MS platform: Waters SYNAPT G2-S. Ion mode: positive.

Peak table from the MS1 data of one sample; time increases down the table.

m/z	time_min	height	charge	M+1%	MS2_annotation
912.686	3.71	5.1e2	-	-
430.274	3.74	1.6e4	1	29
489.275	3.74	5.3e3	-	-
984.206	3.74	8.2e2	1	72
653.176	3.74	6.7e2	-	-
111.093	3.74	5.7e2	-	-
327.368	3.74	5.3e2	-	-
1055.453	3.74	5.1e2	-	-
701.092	3.74	4.8e2	-	-
858.655	3.74	4.8e2	-	-
412.265	3.78	3.2e4	1	29
511.255	3.78	2.8e3	-	-
448.283	3.78	1.6e3	1	32
685.121	3.78	1.0e3	-	-
611.194	3.81	1.1e3	-	-
899.680	3.81	1.1e3	-	-
627.166	3.81	9.6e2	-	-
859.658	3.81	9.3e2	1	75
112.897	3.81	7.9e2	-	-
658.103	3.81	6.3e2	-	-
488.272	3.84	2.0e4	-	-
504.244	3.84	1.2e4	1	30
526.224	3.84	8.9e3	-	-
337.239	3.84	5.4e3	-	-
319.229	3.84	2.1e3	-	-
628.157	3.84	4.9e2	-	-
925.697	3.90	7.4e2	-	-
600.150	3.90	7.3e2	-	-
227.137	3.90	6.3e2	-	-
712.139	3.90	5.4e2	-	-
818.619	3.90	5.0e2	-	-
510.252	3.93	9.8e3	-	-
584.178	3.93	1.5e3	-	-
490.278	3.93	1.3e3	-	-
288.207	3.93	9.3e2	-	-
843.633	3.93	6.0e2	-	-
357.052	3.93	5.1e2	-	-
752.187	3.96	1.3e3	-	-
644.132	3.96	7.4e2	-	-
413.245	3.96	5.2e2	-	-
527.228	4.00	2.6e3	1	48
524.339	4.00	7.3e2	-	-
544.198	4.00	6.0e2	-	-
1059.220	4.00	5.0e2	-	-
612.197	4.00	5.0e2	-	-
762.159	4.09	5.4e2	-	-
338.329	4.09	5.0e2	-	-
899.691	4.15	6.9e2	-	-
924.686	4.15	4.8e2	-	-
536.135	4.19	2.4e3	-	-
528.221	4.22	5.7e2	-	-
887.681	4.22	5.1e2	-	-
1056.223	4.25	1.6e3	-	-
762.169	4.31	1.2e3	-	-
538.138	4.37	6.1e2	-	-
462.242	4.41	1.6e3	1	21
885.672	4.41	7.2e2	-	-
1058.210	4.41	5.2e2	-	-
554.219	4.41	5.2e2	-	-
576.201	4.44	7.0e2	-	-
899.669	4.44	6.7e2	-	-
112.897	4.44	6.6e2	-	-
887.683	4.44	5.4e2	-	-
348.311	4.47	7.2e2	-	-
472.280	4.63	6.2e2	-	-
516.513	4.66	9.7e2	-	-
571.568	4.66	5.0e2	-	-
414.278	4.72	2.6e3	1	31
947.220	4.72	1.7e3	1	89
873.209	4.72	1.5e3	1	71
128.954	4.72	7.7e2	-	-
488.245	4.72	5.0e2	-	-
473.281	4.72	4.9e2	-	-
693.141	4.82	5.9e2	-	-
332.896	4.82	4.8e2	-	-
1130.231	4.85	8.3e2	-	-
422.452	4.85	5.5e2	-	-
487.480	4.88	2.3e3	-	-
402.390	4.94	5.7e2	-	-
1058.215	4.97	6.6e2	-	-
693.135	4.97	5.4e2	-	-
346.296	5.00	5.9e2	-	-
414.271	5.07	6.9e2	-	-
269.294	5.07	6.8e2	-	-
983.219	5.10	5.3e2	-	-
488.484	5.10	4.8e2	-	-
260.177	5.15	5.2e2	-	-
213.202	5.19	5.7e2	-	-
448.280	5.22	5.2e2	-	-
693.136	5.25	6.1e2	-	-
551.603	5.37	5.8e2	-	-
319.230	5.41	5.8e2	-	-
366.394	5.41	5.2e2	-	-
179.033	5.44	8.9e2	-	-
836.183	5.47	7.0e2	-	-
194.114	5.50	6.5e2	-	-
516.212	5.62	5.3e2	-	-
1056.219	5.66	8.9e2	-	-
83.088	5.72	8.9e2	-	-
335.329	5.78	6.0e2	-	-
570.566	5.84	7.6e2	-	-
550.603	5.87	6.0e2	-	-
460.455	5.87	5.6e2	-	-
489.274	5.99	5.7e2	-	-
982.196	6.06	5.5e2	-	-
355.248	6.09	7.7e3	1	26
373.256	6.09	2.0e3	1	32
447.228	6.09	5.7e2	-	-
431.256	6.09	5.6e2	-	-
688.160	6.09	5.1e2	-	-
184.194	6.16	9.5e2	-	-
948.222	6.24	5.1e2	-	-
536.139	6.31	6.3e2	-	-
980.222	6.34	6.1e2	-	-
983.215	6.34	5.1e2	-	-
212.233	6.40	9.7e2	-	-
306.295	6.40	9.6e2	-	-
228.221	6.43	4.8e2	-	-
346.297	6.46	5.7e2	-	-
412.265	6.50	2.4e4	1	26
430.274	6.50	1.2e4	1	31
488.272	6.50	6.2e3	1	35
337.238	6.50	3.6e3	1	31
504.244	6.50	2.9e3	1	28
526.224	6.50	1.6e3	-	-
448.283	6.50	1.6e3	-	-
510.252	6.50	1.4e3	1	35
319.229	6.50	1.1e3	-	-
524.340	6.50	1.0e3	1	35
181.104	6.50	5.1e2	-	-
225.154	6.53	6.7e2	-	-
128.120	6.53	5.9e2	-	-
835.193	6.53	5.0e2	-	-
1054.222	6.56	5.9e2	-	-
272.249	6.62	4.9e2	-	-
982.221	6.65	7.4e2	-	-
611.150	6.68	6.4e2	-	-
752.186	6.83	1.0e3	-	-
761.180	6.87	5.1e2	-	-
240.221	6.93	6.5e2	-	-
332.342	6.96	5.7e2	-	-
120.983	6.96	5.6e2	-	-
948.219	7.02	8.7e2	1	72
1023.231	7.02	6.5e2	-	-
947.219	7.02	6.5e2	-	-
874.205	7.02	5.6e2	1	64
118.088	7.12	8.7e2	-	-
1054.226	7.12	5.6e2	-	-
183.110	7.15	9.0e2	-	-
982.194	7.15	8.5e2	-	-
305.145	7.18	8.2e2	-	-
762.170	7.18	7.6e2	-	-
211.139	7.24	9.6e2	-	-
910.193	7.24	8.3e2	1	50
242.277	7.27	9.3e2	-	-
983.205	7.30	1.0e3	1	55
908.194	7.33	2.4e3	-	-
111.093	7.33	1.8e3	-	-
1056.223	7.33	1.0e3	-	-
921.212	7.33	5.4e2	-	-
204.222	7.37	7.3e2	-	-
981.207	7.40	1.8e3	-	-
355.054	7.40	7.4e2	-	-
197.125	7.40	6.7e2	-	-
768.198	7.40	5.3e2	-	-
170.127	7.45	1.7e3	-	-
162.111	7.45	9.2e2	-	-
429.067	7.45	6.0e2	-	-
89.110	7.45	4.8e2	-	-
217.100	7.49	6.1e2	-	-
1129.233	7.49	5.2e2	-	-
835.181	7.52	1.6e3	-	-
129.103	7.52	1.1e3	-	-
762.161	7.52	6.9e2	-	-
982.206	7.55	1.7e3	-	-
202.175	7.55	5.8e2	-	-
766.221	7.55	5.8e2	-	-
256.956	7.62	1.1e3	-	-
836.176	7.67	8.3e2	-	-
165.101	7.67	6.8e2	-	-
761.169	7.71	1.4e3	-	-
183.110	7.71	9.6e2	-	-
147.168	7.71	8.6e2	-	-
271.192	7.71	6.3e2	-	-
909.193	7.74	1.5e3	-	-
187.188	7.74	9.6e2	-	-
113.117	7.74	9.3e2	-	-
195.118	7.74	7.7e2	-	-
75.095	7.74	7.3e2	-	-
121.040	7.77	1.2e3	-	-
140.002	7.77	1.0e3	-	-
1054.216	7.77	8.6e2	1	98
89.110	7.77	7.2e2	-	-
113.109	7.77	6.1e2	-	-
262.972	7.77	5.7e2	-	-
906.195	7.80	3.3e3	-	-
84.084	7.80	2.6e3	-	-
139.050	7.80	8.8e2	-	-
501.251	7.86	5.9e2	-	-
224.122	7.86	5.6e2	-	-
710.161	7.89	1.0e3	-	-
164.126	7.89	9.4e2	-	-
98.099	7.89	4.8e2	-	-
833.184	7.92	3.5e3	-	-
240.222	7.92	1.1e3	-	-
836.181	7.92	8.0e2	-	-
312.216	7.92	5.3e2	-	-
194.114	7.96	4.9e3	-	-
907.195	7.96	2.8e3	-	-
980.208	7.96	1.9e3	-	-
909.195	7.96	1.3e3	-	-
158.164	7.96	8.2e2	-	-
187.141	7.96	6.9e2	-	-
169.095	7.96	6.1e2	-	-
834.182	7.99	3.2e3	-	-
225.201	7.99	7.9e2	-	-
283.164	7.99	6.2e2	-	-
110.098	7.99	5.9e2	-	-
693.134	7.99	5.6e2	-	-
186.055	7.99	5.3e2	-	-
246.223	7.99	5.2e2	-	-
327.187	7.99	5.1e2	-	-
272.251	8.02	6.3e2	-	-
128.119	8.08	1.8e3	-	-
751.184	8.11	2.5e3	-	-
217.100	8.33	5.9e2	-	-
752.187	8.36	1.2e3	-	-
982.202	8.46	7.7e2	-	-
225.203	8.51	7.3e2	-	-
170.163	8.55	1.7e3	-	-
164.127	8.55	1.3e3	-	-
187.189	8.55	1.3e3	-	-
124.025	8.55	8.3e2	-	-
75.095	8.55	5.9e2	-	-
135.044	8.55	5.8e2	-	-
98.977	8.58	7.8e3	-	-
239.216	8.58	2.9e3	-	-
99.094	8.58	2.3e3	-	-
89.110	8.58	5.8e2	-	-
129.139	8.61	2.1e4	1	7	C7H17N2+
112.114	8.61	1.2e4	1	10
227.217	8.61	1.0e4	1	13
203.219	8.61	9.4e3	1	15
194.114	8.61	7.0e3	1	21
72.084	8.61	4.2e3	1	7
215.218	8.61	2.2e3	1	15
245.226	8.61	1.8e3	-	-
140.002	8.61	1.3e3	-	-
213.203	8.61	1.3e3	-	-
256.956	8.61	1.2e3	-	-
158.995	8.61	7.8e2	-	-
183.110	8.61	6.8e2	-	-
127.123	8.61	6.2e2	-	-
146.165	8.64	9.5e3	1	13
257.226	8.64	1.3e3	-	-
171.147	8.64	6.4e2	-	-
113.109	8.64	6.1e2	-	-
358.199	8.64	5.4e2	-	-
339.214	8.70	1.5e3	1	23
121.040	8.70	1.4e3	-	-
141.139	8.70	1.1e3	-	-
321.196	8.70	8.7e2	-	-
980.208	8.73	1.7e3	1	89
139.050	8.73	1.6e3	-	-
325.199	8.73	1.3e3	-	-
1056.222	8.73	8.7e2	-	-
371.115	8.73	8.1e2	-	-
1054.222	8.73	5.7e2	-	-
761.170	8.77	1.5e3	-	-
710.162	8.77	1.3e3	-	-
1055.221	8.77	7.2e2	-	-
738.188	8.80	5.3e2	-	-
280.144	8.80	4.8e2	-	-
173.125	8.80	4.8e2	-	-
906.196	8.83	3.0e3	-	-
834.183	8.83	2.9e3	1	60
907.196	8.83	2.9e3	1	85
983.206	8.83	1.0e3	1	55
693.135	8.83	8.8e2	-	-
632.274	8.83	6.3e2	-	-
1057.217	8.83	5.0e2	1	75
832.184	8.86	4.2e3	-	-
620.779	8.86	8.9e2	-	-
348.311	8.86	7.3e2	-	-
269.091	8.92	1.1e3	-	-
331.173	8.92	5.5e2	-	-
311.185	8.95	1.8e3	-	-
833.185	8.99	3.4e3	-	-
910.192	8.99	8.0e2	-	-
516.512	8.99	5.1e2	-	-
982.207	9.02	1.6e3	-	-
269.177	9.02	8.5e2	-	-
297.170	9.05	4.4e3	1	16
237.117	9.05	8.4e2	-	-
158.164	9.05	6.9e2	-	-
459.220	9.05	5.4e2	-	-
195.118	9.08	1.1e3	-	-
283.164	9.08	7.4e2	-	-
371.212	9.08	6.4e2	-	-
144.102	9.14	8.8e2	-	-
355.054	9.14	8.7e2	-	-
687.159	9.14	8.4e2	-	-
711.164	9.14	8.1e2	-	-
224.122	9.14	7.3e2	-	-
536.135	9.14	5.1e2	-	-
187.141	9.17	1.3e3	-	-
516.213	9.17	4.9e2	-	-
194.114	9.21	7.5e3	-	-
228.153	9.21	1.3e3	-	-
836.172	9.21	6.3e2	-	-
267.126	9.21	5.3e2	-	-
686.158	9.24	1.6e3	-	-
317.159	9.24	8.6e2	-	-
135.044	9.24	8.2e2	-	-
283.155	9.27	7.9e3	1	16
758.171	9.27	4.7e3	-	-
299.148	9.27	7.3e2	-	-
481.301	9.27	6.1e2	-	-
759.172	9.33	3.7e3	-	-
760.170	9.33	3.0e3	-	-
909.194	9.33	1.0e3	-	-
837.186	9.33	5.1e2	-	-
685.160	9.36	1.9e3	-	-
499.152	9.36	7.1e2	-	-
818.341	9.36	5.6e2	-	-
818.303	9.36	5.3e2	-	-
89.110	9.43	6.6e2	-	-
362.289	9.43	5.4e2	-	-
684.159	9.46	3.1e3	-	-
327.179	9.46	8.7e2	-	-
125.108	9.46	6.9e2	-	-
269.140	9.49	4.4e3	1	11
836.180	9.49	6.6e2	-	-
752.185	9.49	5.8e2	-	-
173.127	9.61	6.9e2	-	-
333.072	9.61	6.3e2	-	-
255.126	9.65	6.6e3	-	-
237.117	9.65	8.2e2	-	-
227.097	9.68	1.6e3	-	-
218.181	9.68	1.1e3	-	-
187.141	9.68	9.3e2	-	-
564.324	9.68	5.6e2	-	-
381.062	9.71	1.3e3	-	-
762.167	9.71	8.8e2	1	36
242.113	9.71	6.5e2	-	-
262.157	9.77	1.2e3	-	-
256.129	9.77	1.1e3	-	-
289.129	9.80	1.8e3	-	-
162.111	9.80	1.5e3	-	-
271.120	9.80	1.2e3	-	-
213.082	9.83	1.2e3	-	-
299.149	9.83	6.7e2	-	-
161.091	9.83	6.5e2	-	-
241.111	9.87	2.4e3	-	-
195.072	9.87	6.9e2	-	-
285.134	9.87	6.3e2	-	-
611.147	9.90	9.0e2	-	-
476.281	9.93	6.9e2	-	-
257.105	9.93	6.6e2	-	-
836.188	9.93	5.3e2	-	-
365.089	10.05	1.7e3	-	-
459.445	10.05	6.9e2	-	-
982.210	10.05	5.0e2	-	-
102.057	10.12	1.1e3	-	-
501.255	10.12	5.7e2	-	-
199.188	10.21	1.5e3	-	-
241.123	10.24	1.6e3	-	-
281.040	10.24	1.1e3	-	-
604.317	10.27	5.7e2	-	-
980.212	10.31	8.4e2	-	-
245.106	10.31	7.0e2	-	-
145.098	10.31	7.0e2	-	-
233.106	10.31	6.8e2	-	-
269.092	10.31	5.5e2	-	-
162.075	10.34	1.2e3	-	-
762.173	10.34	5.6e2	-	-
202.176	10.34	5.5e2	-	-
261.122	10.39	7.5e2	-	-
214.248	10.43	1.3e3	-	-
211.103	10.46	5.9e2	-	-
280.086	10.49	1.1e3	-	-
296.055	10.49	6.2e2	-	-
833.190	10.56	1.8e3	-	-
909.187	10.56	7.1e2	1	38
241.122	10.56	6.7e2	-	-
288.241	10.56	6.6e2	-	-
308.997	10.61	5.3e2	-	-
516.514	10.61	4.9e2	-	-
258.102	10.65	3.1e4	1	9
104.109	10.65	1.0e4	1	4
336.074	10.65	5.5e3	-	-
234.091	10.65	4.2e3	-	-
174.074	10.65	1.9e3	-	-
184.070	10.65	1.4e3	-	-
362.350	10.65	1.0e3	-	-
186.055	10.65	7.8e2	-	-
371.211	10.65	5.7e2	-	-
283.166	10.68	7.9e2	-	-
268.254	10.68	6.6e2	-	-
612.145	10.68	6.5e2	-	-
